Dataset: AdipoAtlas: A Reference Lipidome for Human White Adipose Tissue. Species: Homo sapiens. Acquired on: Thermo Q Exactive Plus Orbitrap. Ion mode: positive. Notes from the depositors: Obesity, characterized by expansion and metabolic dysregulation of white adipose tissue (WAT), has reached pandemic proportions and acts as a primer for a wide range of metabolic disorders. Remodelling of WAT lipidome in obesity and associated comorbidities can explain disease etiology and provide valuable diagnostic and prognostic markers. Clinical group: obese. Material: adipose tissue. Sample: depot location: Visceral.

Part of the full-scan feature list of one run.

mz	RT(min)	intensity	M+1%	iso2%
353.976	6.27	4.7e5	-	-
435.979	6.27	4.6e5	-	-
271.973	6.28	9.7e5	-	-
241.975	6.28	5.9e5	-	-
790.575	6.28	5.7e5	-	-
936.569	6.28	4.6e5	56	-
151.098	6.29	1.1e6	-	-
202.969	6.31	2.4e6	-	-
366.975	6.31	2.3e6	-	-
448.978	6.31	1.5e6	-	-
164.921	6.31	7.0e5	-	-
246.923	6.31	4.5e5	-	-
180.978	6.32	1.9e6	-	-
952.562	6.32	1.5e6	59	-
186.991	6.32	1.3e6	-	-
834.601	6.32	1.2e6	81	-
362.957	6.32	9.4e5	-	-
1034.565	6.32	9.3e5	61	-
938.585	6.32	9.2e5	57	-
854.567	6.32	8.4e5	62	-
859.602	6.32	7.2e5	-	-
468.971	6.32	5.9e5	-	-
802.571	6.32	5.2e5	-	-
157.084	6.32	5.1e5	-	-
282.949	6.32	4.7e5	-	-
856.582	6.32	2.8e6	47	-
345.988	6.32	4.5e5	-	-
163.098	6.34	3.2e6	-	-
161.082	6.34	1.2e6	-	-
152.082	6.34	6.7e5	-	-
151.098	6.35	1.2e6	-	-
1078.591	6.35	5.7e5	62	-
268.992	6.35	5.5e5	-	-
868.543	6.35	5.1e5	-	-
912.570	6.36	3.6e6	49	-
786.540	6.36	2.6e6	43	-
180.978	6.36	2.2e6	5	-
764.559	6.36	2.2e6	47	-
792.590	6.36	2.0e6	44	-
996.588	6.36	1.6e6	38	-
910.554	6.36	1.4e6	78	-
222.005	6.36	1.4e6	-	-
832.076	6.36	1.3e6	-	-
794.607	6.36	1.3e6	62	14
833.083	6.36	1.2e6	-	-
858.599	6.36	1.2e6	-	-
181.028	6.36	1.2e6	-	-
280.954	6.36	1.1e6	-	-
836.617	6.36	1.1e6	76	-
810.063	6.36	9.3e5	144	-
994.573	6.36	8.8e5	68	-
831.068	6.36	7.6e5	-	-
247.004	6.36	7.5e5	-	-
198.989	6.36	6.7e5	-	-
818.606	6.36	5.1e5	59	-
163.098	6.40	3.5e6	10	-
216.085	6.40	2.2e6	-	-
161.082	6.40	1.4e6	10	-
165.077	6.40	1.2e6	-	-
179.093	6.40	9.2e5	-	-
152.082	6.40	8.4e5	-	-
175.098	6.40	7.0e5	-	-
223.064	6.40	5.5e5	-	-
167.093	6.40	5.3e5	-	-
202.109	6.40	4.9e5	-	-
914.585	6.42	2.7e6	44	-
912.570	6.42	1.5e6	-	-
910.554	6.42	1.0e6	60	-
996.588	6.42	4.5e5	-	-
262.981	6.43	2.5e6	-	-
818.566	6.43	2.4e6	78	-
836.617	6.43	2.2e6	50	-
597.011	6.43	2.1e6	19	-
344.984	6.43	1.7e6	-	-
968.557	6.43	1.5e6	71	15
796.585	6.43	1.3e6	-	-
679.013	6.43	1.3e6	-	-
872.575	6.43	1.2e6	58	-
817.558	6.43	1.2e6	85	-
448.978	6.43	1.1e6	12	-
818.605	6.43	1.1e6	-	-
858.598	6.43	1.0e6	50	-
838.632	6.43	9.4e5	54	-
816.551	6.43	8.5e5	85	-
280.954	6.43	8.0e5	-	-
254.983	6.43	8.0e5	-	-
164.921	6.43	7.8e5	-	-
426.987	6.43	7.6e5	-	-
811.071	6.43	7.1e5	56	-
362.957	6.43	6.9e5	-	-
856.582	6.43	6.7e5	51	-
761.017	6.43	6.1e5	-	-
860.614	6.43	5.3e5	66	-
198.989	6.43	4.8e5	-	-
844.525	6.43	4.8e5	47	-
1050.560	6.43	4.7e5	67	-
772.612	6.43	4.6e5	-	-
247.004	6.43	4.6e5	-	-
222.005	6.44	1.4e6	-	-
200.093	6.44	4.6e5	-	-
805.053	6.44	2.6e6	-	-
848.556	6.44	9.8e5	53	-
846.540	6.44	5.4e5	62	-
902.528	6.44	5.3e5	-	-
898.590	6.44	5.1e5	53	-
802.535	6.45	3.2e6	57	-
157.975	6.45	2.3e6	-	-
180.978	6.45	1.9e6	-	-
785.578	6.45	1.6e6	-	-
819.572	6.45	1.5e6	-	-
814.572	6.45	9.1e5	-	-
158.012	6.45	7.2e5	-	-
797.561	6.45	6.5e5	99	-
820.075	6.45	6.3e5	-	-
820.622	6.45	6.2e5	55	-
184.073	6.45	6.0e5	-	-
884.538	6.45	5.8e5	52	-
822.637	6.45	5.7e5	-	-
819.607	6.45	4.9e5	-	-
496.304	6.45	4.8e5	-	-
151.098	6.46	1.9e6	-	-
153.113	6.46	1.8e6	6	6
165.114	6.46	1.0e6	16	-
410.762	6.46	9.8e5	41	-
159.970	6.46	9.1e5	-	-
192.124	6.46	7.7e5	-	-
814.623	6.46	7.2e5	-	-
178.109	6.46	7.0e5	-	-
167.129	6.46	6.9e5	-	-
175.096	6.46	6.3e5	-	-
199.039	6.46	5.3e5	-	-
176.093	6.46	4.9e5	-	-
158.973	6.46	4.5e5	-	-
181.028	6.48	2.7e6	8	-
202.969	6.48	2.4e6	-	-
366.975	6.48	1.4e6	-	-
300.946	6.48	5.8e5	-	-
165.051	6.49	1.1e6	-	-
796.622	6.50	2.1e6	51	15
780.531	6.50	1.8e6	36	-
846.559	6.50	1.1e6	49	-
850.572	6.50	7.1e5	50	-
806.059	6.50	6.7e5	-	-
778.572	6.50	6.7e5	66	-
916.599	6.50	5.6e5	55	-
818.509	6.50	4.9e5	57	-
848.575	6.50	4.7e5	54	-
788.607	6.51	3.3e6	-	-
756.590	6.51	1.7e6	46	-
807.068	6.51	1.0e6	-	-
820.580	6.51	9.2e5	68	-
773.626	6.51	9.1e5	-	-
891.589	6.51	8.0e5	-	-
889.574	6.51	7.1e5	-	-
184.073	6.51	6.5e5	-	-
768.554	6.51	6.4e5	60	-
799.575	6.51	6.0e5	81	-
762.541	6.51	5.0e5	33	-
782.607	6.51	4.6e5	-	-
175.985	6.52	6.2e5	-	-
787.071	6.54	5.9e5	62	-
824.556	6.55	2.5e6	44	-
888.569	6.55	1.1e6	-	-
822.540	6.56	1.9e6	52	-
890.585	6.56	1.6e6	-	-
808.076	6.56	9.7e5	-	-
411.769	6.56	6.4e5	42	-
412.777	6.58	7.9e5	49	-
740.558	6.59	1.4e6	51	12
717.562	6.60	2.0e6	-	-
165.077	6.60	1.2e6	12	-
809.083	6.60	9.3e5	59	17
738.540	6.60	7.2e5	44	-
785.085	6.60	5.9e5	-	-
775.605	6.60	5.4e5	-	-
794.566	6.61	1.3e6	68	-
864.570	6.61	9.3e5	39	-
862.554	6.61	7.4e5	55	-
826.573	6.61	5.5e5	66	-
784.078	6.61	5.5e5	-	-
772.585	6.63	3.1e6	-	-
216.085	6.63	2.9e6	-	-
798.637	6.63	5.5e5	-	-
781.052	6.63	5.2e5	-	-
812.602	6.63	4.9e5	-	-
216.086	6.65	2.4e6	-	-
796.524	6.67	2.3e6	46	-
774.601	6.67	2.2e6	-	-
798.541	6.67	2.1e6	-	-
157.975	6.67	1.9e6	-	-
778.534	6.67	1.6e6	60	-
773.588	6.67	1.4e6	-	-
190.144	6.67	6.4e5	-	-
189.640	6.67	5.7e5	-	-
793.590	6.67	5.5e5	-	-
399.263	6.67	5.5e5	-	-
800.652	6.67	4.6e5	-	-
770.568	6.68	1.9e6	66	-
782.060	6.68	1.4e6	51	-
399.770	6.68	9.1e5	48	-
